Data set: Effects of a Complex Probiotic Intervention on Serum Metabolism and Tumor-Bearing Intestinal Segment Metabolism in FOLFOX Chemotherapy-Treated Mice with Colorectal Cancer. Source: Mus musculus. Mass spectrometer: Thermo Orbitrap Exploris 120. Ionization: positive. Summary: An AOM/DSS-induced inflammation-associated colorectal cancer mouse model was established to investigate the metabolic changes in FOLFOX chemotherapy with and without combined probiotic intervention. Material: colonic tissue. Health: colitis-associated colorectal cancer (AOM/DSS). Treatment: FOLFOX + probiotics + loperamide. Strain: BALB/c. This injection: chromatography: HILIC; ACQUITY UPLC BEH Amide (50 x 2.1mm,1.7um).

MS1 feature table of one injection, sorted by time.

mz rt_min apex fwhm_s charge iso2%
182.075 2.72 3.3e5 8 - -
151.058 2.72 3.3e5 5 - -
235.023 2.72 3.3e5 3 - -
270.058 2.72 3.3e5 4 - -
444.014 2.72 3.2e5 2 - -
102.055 2.72 3.0e5 4 - -
144.032 2.72 2.9e5 14 - -
268.113 2.72 2.5e5 3 - -
196.023 2.72 2.5e5 6 - -
314.009 2.72 2.5e5 3 - -
143.035 2.72 2.5e5 14 - -
213.054 2.72 2.5e5 4 - -
412.071 2.72 2.3e5 3 - -
371.043 2.72 2.1e5 3 - -
175.002 2.72 2.0e5 6 - -
291.070 2.72 2.0e5 8 - -
441.039 2.72 2.0e5 3 - -
298.097 2.72 2.0e5 11 - -
352.010 2.72 1.9e5 4 - -
428.038 2.72 1.9e5 3 - -
397.079 2.72 1.9e5 3 - -
185.021 2.72 1.8e5 8 - -
285.982 2.72 1.7e5 4 - -
219.136 2.73 2.1e6 4 - -
240.120 2.73 1.9e6 3 - -
159.065 2.73 1.2e6 3 - -
158.012 2.73 1.0e6 10 - -
256.094 2.73 7.1e5 3 - -
85.028 2.73 6.7e5 3 - -
257.005 2.73 3.8e5 4 - -
206.078 2.73 3.8e5 10 - -
286.107 2.73 3.5e5 3 - -
300.129 2.73 3.4e5 3 - -
1089.172 2.73 2.9e5 3 - -
272.982 2.73 2.2e5 3 - -
222.055 2.73 2.0e5 7 - -
363.090 2.73 1.9e5 4 - -
336.033 2.73 1.7e5 4 - -
311.035 2.73 1.7e5 3 - -
379.064 2.73 1.6e5 5 - -
98.975 2.74 5.5e5 10 - -
168.025 2.74 5.5e5 11 - -
104.992 2.74 2.7e5 8 - -
142.976 2.74 2.2e5 10 - -
323.040 2.74 2.0e5 7 - -
281.030 2.74 2.0e5 8 - -
307.062 2.74 1.9e5 8 - -
265.052 2.74 1.7e5 9 - -
142.035 2.76 1.9e6 9 - -
189.123 2.76 1.6e6 4 - -
166.051 2.76 1.3e6 10 1 11
173.071 2.76 1.1e6 5 1 -
175.108 2.76 9.4e5 3 - -
190.097 2.76 5.9e5 6 - -
161.071 2.76 5.6e5 5 - -
200.996 2.76 4.5e5 10 - -
263.061 2.76 3.6e5 4 - -
279.038 2.76 2.9e5 4 - -
157.083 2.76 2.6e5 7 - -
297.991 2.76 2.5e5 8 - -
247.004 2.76 2.3e5 7 - -
206.027 2.76 2.2e5 7 - -
183.055 2.76 2.1e5 3 - -
263.074 2.76 2.0e5 5 - -
154.134 2.76 2.0e5 10 - -
245.150 2.76 1.9e5 5 - -
171.113 2.76 1.9e5 5 - -
143.995 2.76 1.8e5 7 - -
225.072 2.76 1.8e5 8 - -
222.005 2.76 1.7e5 8 - -
197.992 2.76 1.7e5 6 - -
127.098 2.77 2.5e6 8 1 -
124.024 2.77 2.1e6 8 1 -
89.034 2.77 1.5e6 4 - -
200.023 2.77 9.6e5 10 1 -
171.149 2.77 7.4e5 20 - -
184.045 2.77 6.9e5 9 - -
89.071 2.77 4.4e5 7 - -
117.048 2.77 4.3e5 10 - -
125.025 2.77 2.9e5 8 - -
163.050 2.77 2.3e5 13 - -
128.082 2.77 1.7e5 10 - -
202.118 2.78 1.7e6 9 1 -
136.062 2.78 1.4e6 9 - -
74.096 2.78 1.3e6 16 - -
99.092 2.78 1.2e6 14 - -
112.050 2.78 1.1e6 10 - -
89.107 2.78 1.0e6 12 - -
142.134 2.78 1.0e6 13 - -
199.001 2.78 9.9e5 19 - -
156.149 2.78 5.2e5 18 - -
125.107 2.78 4.4e5 9 - -
145.133 2.78 3.8e5 3 - -
117.102 2.78 3.6e5 7 - -
145.108 2.78 3.5e5 10 - -
111.055 2.78 3.5e5 9 - -
173.139 2.78 2.6e5 3 - -
116.082 2.78 2.6e5 9 - -
192.123 2.78 2.5e5 15 - -
88.087 2.78 2.2e5 5 - -
129.139 2.78 1.8e5 14 - -
103.123 2.78 1.8e5 12 - -
208.180 2.78 1.8e5 5 - -
85.076 2.78 1.7e5 18 - -
144.982 2.78 1.7e5 13 - -
175.119 2.79 1.9e6 18 - -
168.090 2.79 1.8e6 4 - -
230.044 2.79 1.2e6 11 1 16
303.145 2.79 4.4e5 12 1 -
236.131 2.79 3.7e5 3 - -
207.028 2.79 3.5e5 11 - -
156.102 2.79 2.8e5 7 - -
461.254 2.79 2.2e5 4 - -
142.086 2.79 2.1e5 11 - -
315.033 2.79 2.1e5 9 - -
268.104 2.79 2.0e5 11 - -
191.015 2.79 1.9e5 10 - -
84.044 2.79 1.8e5 4 - -
213.087 2.79 1.7e5 11 - -
228.098 2.79 1.6e5 4 - -
395.024 2.80 1.8e6 7 - -
246.133 2.80 1.5e6 3 - -
205.118 2.80 1.1e6 4 - -
270.010 2.80 9.2e5 6 - -
228.109 2.80 9.2e5 4 - -
171.076 2.80 8.4e5 4 - -
396.022 2.80 5.5e5 7 - -
122.081 2.80 5.1e5 7 - -
707.562 2.80 4.9e5 4 1 -
286.176 2.80 3.5e5 7 - -
134.117 2.80 3.4e5 5 - -
950.599 2.80 2.6e5 4 - -
1013.107 2.80 2.2e5 3 - -
156.076 2.80 2.1e5 7 - -
762.581 2.80 2.1e5 4 - -
957.587 2.80 1.9e5 3 - -
184.073 2.80 1.8e5 6 - -
638.564 2.80 1.8e5 5 - -
708.059 2.80 1.7e5 3 - -
893.135 2.81 2.2e6 3 1 33
768.121 2.81 1.8e6 3 1 19
260.160 2.81 1.8e6 4 1 -
697.100 2.81 1.7e6 3 2 -
127.021 2.81 1.6e6 3 - -
830.628 2.81 1.6e6 3 1 28
246.144 2.81 1.6e6 3 - -
148.004 2.81 1.4e6 9 - -
1143.165 2.81 1.4e6 3 1 54
884.622 2.81 1.3e6 3 1 30
108.011 2.81 1.3e6 4 - -
822.115 2.81 1.0e6 3 - -
955.643 2.81 1.0e6 3 1 35
698.099 2.81 1.0e6 3 - -
823.113 2.81 9.8e5 3 - -
1080.658 2.81 7.9e5 3 1 -
643.106 2.81 7.2e5 3 - -
831.129 2.81 7.2e5 3 2 -
127.019 2.81 7.2e5 3 - -
393.077 2.81 6.1e5 3 - -
630.072 2.81 6.0e5 3 - -
1010.635 2.81 5.6e5 3 - -
163.978 2.81 5.4e5 9 - -
885.123 2.81 5.3e5 3 2 -
948.128 2.81 5.2e5 3 - -
956.144 2.81 5.1e5 3 2 -
1081.158 2.81 5.0e5 3 2 -
822.616 2.81 5.0e5 3 - -
894.635 2.81 4.9e5 2 2 -
768.621 2.81 4.9e5 2 - -
947.129 2.81 4.9e5 3 - -
893.635 2.81 4.8e5 3 - -
705.614 2.81 4.8e5 2 - -
1009.636 2.81 4.8e5 3 - -
1019.649 2.81 4.4e5 3 - -
505.058 2.81 4.4e5 3 - -
332.517 2.81 3.8e5 6 - -
688.587 2.81 3.7e5 3 - -
825.586 2.81 3.3e5 4 - -
770.068 2.81 3.2e5 4 1 -
895.081 2.81 2.4e5 3 1 -
887.596 2.81 2.3e5 3 2 -
157.097 2.81 1.8e5 6 - -
959.122 2.81 1.7e5 3 - -
258.110 2.81 1.6e5 7 - -
190.082 2.82 6.3e5 3 - -
457.531 2.82 4.8e5 5 2 -
645.053 2.82 4.1e5 5 2 -
243.133 2.82 3.2e5 3 - -
148.060 2.82 2.5e5 13 - -
300.191 2.82 2.4e5 3 - -
88.039 2.82 2.3e5 3 - -
701.073 2.82 2.0e5 4 2 -
170.059 2.82 1.6e5 5 - -
168.043 2.83 9.8e5 3 - -
574.557 2.83 7.2e5 5 - -
207.079 2.83 6.6e5 3 - -
575.556 2.83 5.1e5 5 - -
168.065 2.83 3.2e5 5 - -
626.313 2.83 2.3e5 4 - -
521.037 2.83 2.1e5 5 - -
